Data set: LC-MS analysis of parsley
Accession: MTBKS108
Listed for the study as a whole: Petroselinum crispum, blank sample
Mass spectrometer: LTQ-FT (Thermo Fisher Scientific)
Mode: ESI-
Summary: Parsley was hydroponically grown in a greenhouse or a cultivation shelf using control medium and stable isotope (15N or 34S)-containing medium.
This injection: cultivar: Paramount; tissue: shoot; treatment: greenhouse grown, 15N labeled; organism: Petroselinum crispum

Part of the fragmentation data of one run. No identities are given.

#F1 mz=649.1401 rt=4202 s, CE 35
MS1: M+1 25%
strong (>30%): 595.361 604.572 607.192
medium (5-30%): 411.336 475.445 571.686 589.528 596.537 605.371 633.360

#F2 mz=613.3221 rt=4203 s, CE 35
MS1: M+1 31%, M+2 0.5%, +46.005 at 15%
strong (>30%): 595.289
medium (5-30%): 447.135
weak (<5%): 211.158 359.331

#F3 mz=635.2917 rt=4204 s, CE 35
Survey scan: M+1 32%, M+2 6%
strong (>30%): 275.065
medium (5-30%): 213.035 256.977 284.182 299.159 359.409 575.169 593.213
weak (<5%): 599.407 617.269

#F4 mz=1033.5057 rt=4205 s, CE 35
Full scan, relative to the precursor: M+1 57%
strong (>30%): 309.209
medium (5-30%): 563.034 564.300 587.389 702.959 764.161 843.429 971.330 973.158 991.234

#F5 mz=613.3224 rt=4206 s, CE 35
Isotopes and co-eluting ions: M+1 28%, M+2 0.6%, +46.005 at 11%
strong (>30%): 595.325
medium (5-30%): 447.262
weak (<5%): 211.162 359.304 569.271

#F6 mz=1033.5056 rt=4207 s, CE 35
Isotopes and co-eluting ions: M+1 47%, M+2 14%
strong (>30%): 309.125
medium (5-30%): 562.930 564.301 565.000 605.464 703.922 986.724 1000.883 1002.387 1015.462

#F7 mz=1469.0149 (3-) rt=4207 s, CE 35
strong (>30%): 1309.443 1444.482 1448.452 1454.559
medium (5-30%): 1308.786 1323.704 1364.984 1438.545 1439.780 1964.168

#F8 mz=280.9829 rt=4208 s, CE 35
strong (>30%): 237.093 263.173 265.192
medium (5-30%): 234.970 239.216 253.038
weak (<5%): 97.011 98.996 104.967 201.060

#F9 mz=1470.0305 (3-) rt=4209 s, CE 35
strong (>30%): 1309.742 1444.898 1448.763
medium (5-30%): 1309.039 1438.635 1440.153 1444.206 1454.783 1964.056 1964.962

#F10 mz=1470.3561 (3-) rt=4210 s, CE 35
strong (>30%): 1309.714 1445.178 1448.933 1454.833
medium (5-30%): 1324.413 1365.567 1438.931 1444.540 1849.020 1964.450

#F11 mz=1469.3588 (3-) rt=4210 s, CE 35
strong (>30%): 1308.653 1309.316 1443.794 1444.417 1448.384 1454.199
medium (5-30%): 1438.235 1439.317 1447.778 1963.462

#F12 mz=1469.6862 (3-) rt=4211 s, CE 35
strong (>30%): 1309.302 1444.748 1448.269 1454.042 1454.682
medium (5-30%): 1308.566 1323.884 1439.734 1444.040 1449.019

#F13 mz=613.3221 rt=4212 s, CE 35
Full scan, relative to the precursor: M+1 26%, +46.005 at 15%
strong (>30%): 596.356
weak (<5%): 211.120 448.243 570.195

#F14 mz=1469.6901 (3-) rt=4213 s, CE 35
strong (>30%): 1309.382 1444.592 1448.543 1454.434
medium (5-30%): 1308.711 1323.765 1365.279 1438.262 1439.696 1964.654

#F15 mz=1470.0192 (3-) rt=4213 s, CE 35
strong (>30%): 1309.631 1444.658 1448.677 1454.678
medium (5-30%): 1309.001 1324.201 1365.337 1438.839 1440.119 1964.869

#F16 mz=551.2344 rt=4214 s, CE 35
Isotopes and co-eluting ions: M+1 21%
strong (>30%): 257.203 291.165 309.154
medium (5-30%): 213.010 455.221 473.237 499.212 506.377 507.380 533.047

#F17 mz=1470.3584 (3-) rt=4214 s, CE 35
strong (>30%): 1309.698 1444.979 1448.899 1454.892
medium (5-30%): 1299.581 1324.141 1365.359 1438.707 1440.349 1964.959

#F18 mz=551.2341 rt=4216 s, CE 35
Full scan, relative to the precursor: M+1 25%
strong (>30%): 257.052 291.031 309.077
medium (5-30%): 213.060 274.932 385.115 473.267 507.321 517.346 533.278

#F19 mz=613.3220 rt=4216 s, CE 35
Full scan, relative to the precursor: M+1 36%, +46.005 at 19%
strong (>30%): 596.354
weak (<5%): 360.363 570.327

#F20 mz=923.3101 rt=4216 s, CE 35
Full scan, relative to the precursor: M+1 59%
strong (>30%): 727.171
medium (5-30%): 551.185 781.239 875.111
weak (<5%): 878.887 904.930

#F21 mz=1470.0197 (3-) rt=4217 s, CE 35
strong (>30%): 1309.366 1444.703 1448.798 1454.529
medium (5-30%): 1299.445 1324.019 1438.596 1439.649 1448.165 1964.849

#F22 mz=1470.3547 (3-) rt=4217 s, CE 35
strong (>30%): 1309.705 1445.103 1449.010 1454.709
medium (5-30%): 1324.150 1365.664 1438.923 1440.036 1455.416 1965.002

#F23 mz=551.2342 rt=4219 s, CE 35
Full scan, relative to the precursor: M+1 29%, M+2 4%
strong (>30%): 257.183 291.158 309.061
medium (5-30%): 181.071 213.080 343.129 473.345 507.263 517.171 533.399

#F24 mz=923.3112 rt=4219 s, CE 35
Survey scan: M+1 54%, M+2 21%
strong (>30%): 727.131
medium (5-30%): 875.283 905.132
weak (<5%): 551.213 780.982

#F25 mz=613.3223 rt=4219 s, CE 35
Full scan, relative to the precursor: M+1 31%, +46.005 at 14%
strong (>30%): 596.250

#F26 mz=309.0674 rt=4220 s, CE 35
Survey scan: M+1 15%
strong (>30%): 257.053 275.128 291.087
medium (5-30%): 128.966 145.050 161.006 179.120 181.026 213.050
weak (<5%): 228.980

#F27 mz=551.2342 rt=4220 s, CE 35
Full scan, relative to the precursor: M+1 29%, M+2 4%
strong (>30%): 257.139 291.128 292.079 309.079 310.152
medium (5-30%): 257.968 275.086 508.328 517.345 518.285

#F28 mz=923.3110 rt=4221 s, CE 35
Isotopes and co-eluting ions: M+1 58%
strong (>30%): 727.209
medium (5-30%): 875.261 905.138
weak (<5%): 725.255 781.070

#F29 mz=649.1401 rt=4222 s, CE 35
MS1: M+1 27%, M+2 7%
strong (>30%): 605.162
medium (5-30%): 275.292 587.364 595.460
weak (<5%): 373.333 602.310 612.704 626.344

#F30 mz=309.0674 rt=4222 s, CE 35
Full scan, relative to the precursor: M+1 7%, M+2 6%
strong (>30%): 257.118 275.128 291.098
medium (5-30%): 129.078 145.097 160.988 179.035 180.999
weak (<5%): 213.081

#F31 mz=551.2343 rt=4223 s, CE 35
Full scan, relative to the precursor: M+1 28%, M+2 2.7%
strong (>30%): 291.074 309.154 310.166 533.889
medium (5-30%): 180.975 257.165 258.068 292.146 507.482 508.326

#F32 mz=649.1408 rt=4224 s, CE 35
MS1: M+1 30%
strong (>30%): 605.120
medium (5-30%): 275.235 473.379 587.426 595.462
weak (<5%): 441.286 569.288 631.317

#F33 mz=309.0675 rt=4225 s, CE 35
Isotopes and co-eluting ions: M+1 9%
strong (>30%): 257.143 275.107 291.065
medium (5-30%): 128.998 145.120 160.989 179.015 181.082
weak (<5%): 213.101

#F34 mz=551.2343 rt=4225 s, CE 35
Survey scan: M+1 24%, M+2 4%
strong (>30%): 257.150 291.046 292.064 309.074 310.123 456.109 508.321
medium (5-30%): 258.244 275.168 516.153

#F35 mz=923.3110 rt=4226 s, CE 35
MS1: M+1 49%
strong (>30%): 728.177
medium (5-30%): 727.189 876.161 906.140

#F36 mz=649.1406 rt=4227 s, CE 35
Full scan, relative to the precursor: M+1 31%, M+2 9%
strong (>30%): 605.189
medium (5-30%): 473.533 587.468 589.338 595.466
weak (<5%): 275.161 613.210 630.433 631.496

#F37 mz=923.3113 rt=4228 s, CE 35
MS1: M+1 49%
strong (>30%): 727.312 728.207
medium (5-30%): 726.677 876.163 906.211

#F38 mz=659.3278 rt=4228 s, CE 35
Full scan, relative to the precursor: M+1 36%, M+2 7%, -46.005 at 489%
strong (>30%): 595.296 613.202 641.320
medium (5-30%): 401.275 555.253 565.251 583.142 586.755 615.236 639.145

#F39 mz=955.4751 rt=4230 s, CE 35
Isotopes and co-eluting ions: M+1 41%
strong (>30%): 545.275 849.402 867.362 911.410 937.454
medium (5-30%): 309.144 327.154 589.261 823.550 893.426

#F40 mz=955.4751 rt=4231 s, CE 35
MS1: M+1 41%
strong (>30%): 850.394 868.486 938.408
medium (5-30%): 309.243 327.308 546.396 824.643 849.698 867.852 912.410

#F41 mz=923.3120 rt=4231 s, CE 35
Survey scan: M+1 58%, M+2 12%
strong (>30%): 728.261
medium (5-30%): 727.181 905.998
weak (<5%): 515.327 782.324 876.388

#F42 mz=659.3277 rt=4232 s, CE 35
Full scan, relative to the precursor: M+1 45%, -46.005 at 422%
strong (>30%): 595.417 613.135
medium (5-30%): 377.101 477.313 573.100 583.316 615.300 622.212 627.155 641.395

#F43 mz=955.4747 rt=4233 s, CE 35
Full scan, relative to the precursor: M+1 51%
strong (>30%): 545.272 849.382 867.345 937.420
medium (5-30%): 309.186 327.248 677.341 823.245 835.592 911.488

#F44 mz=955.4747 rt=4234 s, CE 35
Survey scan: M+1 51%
strong (>30%): 850.341 868.422 938.402
medium (5-30%): 309.189 327.284 545.568 546.418 824.536 867.674 912.463

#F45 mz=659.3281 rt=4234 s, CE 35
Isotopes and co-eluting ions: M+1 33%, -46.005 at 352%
strong (>30%): 595.518 613.232 626.953
medium (5-30%): 430.876 513.342 615.430 616.408 627.560 633.985 641.133

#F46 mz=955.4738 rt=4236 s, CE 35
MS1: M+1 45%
strong (>30%): 849.376 867.395 937.360
medium (5-30%): 309.229 327.218 545.284 677.291 823.552 893.328 911.395

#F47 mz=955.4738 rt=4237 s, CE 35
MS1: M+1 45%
strong (>30%): 850.396 868.466 912.239 938.369
medium (5-30%): 309.133 327.273 545.211 546.316 849.740 867.501

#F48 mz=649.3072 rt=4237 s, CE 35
strong (>30%): 275.063 605.198
medium (5-30%): 213.113 257.061 274.216 309.137 373.343
weak (<5%): 397.194 587.495

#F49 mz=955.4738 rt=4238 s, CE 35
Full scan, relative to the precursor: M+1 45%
strong (>30%): 851.454 868.770 869.524 913.255 939.347
medium (5-30%): 277.246 327.267 328.297 546.329 938.574

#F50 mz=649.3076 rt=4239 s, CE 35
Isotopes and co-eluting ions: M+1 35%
strong (>30%): 275.059 605.183
medium (5-30%): 257.109 373.285
weak (<5%): 309.206 397.117 631.228

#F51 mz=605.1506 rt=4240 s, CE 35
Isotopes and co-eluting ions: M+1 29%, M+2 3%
strong (>30%): 269.145 473.128 563.168
medium (5-30%): 443.214 545.183
weak (<5%): 311.219

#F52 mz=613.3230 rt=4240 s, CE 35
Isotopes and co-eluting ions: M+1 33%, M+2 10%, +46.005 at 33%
strong (>30%): 595.304
medium (5-30%): 359.257 569.341
weak (<5%): 211.182

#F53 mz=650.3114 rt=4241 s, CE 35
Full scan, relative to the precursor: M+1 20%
strong (>30%): 275.010 606.155
medium (5-30%): 257.121 257.989 276.121 374.331 604.255
weak (<5%): 213.134 310.163 631.497

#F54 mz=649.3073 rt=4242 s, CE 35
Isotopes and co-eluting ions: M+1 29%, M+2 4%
strong (>30%): 275.125 605.145
medium (5-30%): 257.078 274.125 373.314
weak (<5%): 309.117

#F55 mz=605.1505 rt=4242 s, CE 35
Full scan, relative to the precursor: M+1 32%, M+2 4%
strong (>30%): 269.145 545.098 563.217
medium (5-30%): 443.115 473.135
weak (<5%): 311.151

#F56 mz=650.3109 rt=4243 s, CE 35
strong (>30%): 275.046 276.139 606.178
medium (5-30%): 257.028 274.081 309.218 373.422 374.390 604.393 605.527

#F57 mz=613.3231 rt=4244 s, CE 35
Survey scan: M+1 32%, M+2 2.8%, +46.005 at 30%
strong (>30%): 595.257
weak (<5%): 211.108 359.322 569.416

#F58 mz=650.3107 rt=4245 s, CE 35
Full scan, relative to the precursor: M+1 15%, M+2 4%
strong (>30%): 275.080 276.146 606.194
medium (5-30%): 257.097 309.089 373.247 374.303 604.367
weak (<5%): 213.153 605.209

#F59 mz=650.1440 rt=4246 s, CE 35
strong (>30%): 275.130
medium (5-30%): 257.160 276.093 309.190 373.343 374.389 606.296
weak (<5%): 213.122

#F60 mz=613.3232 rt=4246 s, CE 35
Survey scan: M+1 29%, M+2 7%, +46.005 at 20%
strong (>30%): 595.331
medium (5-30%): 359.379 569.105
weak (<5%): 211.065 429.385 567.004
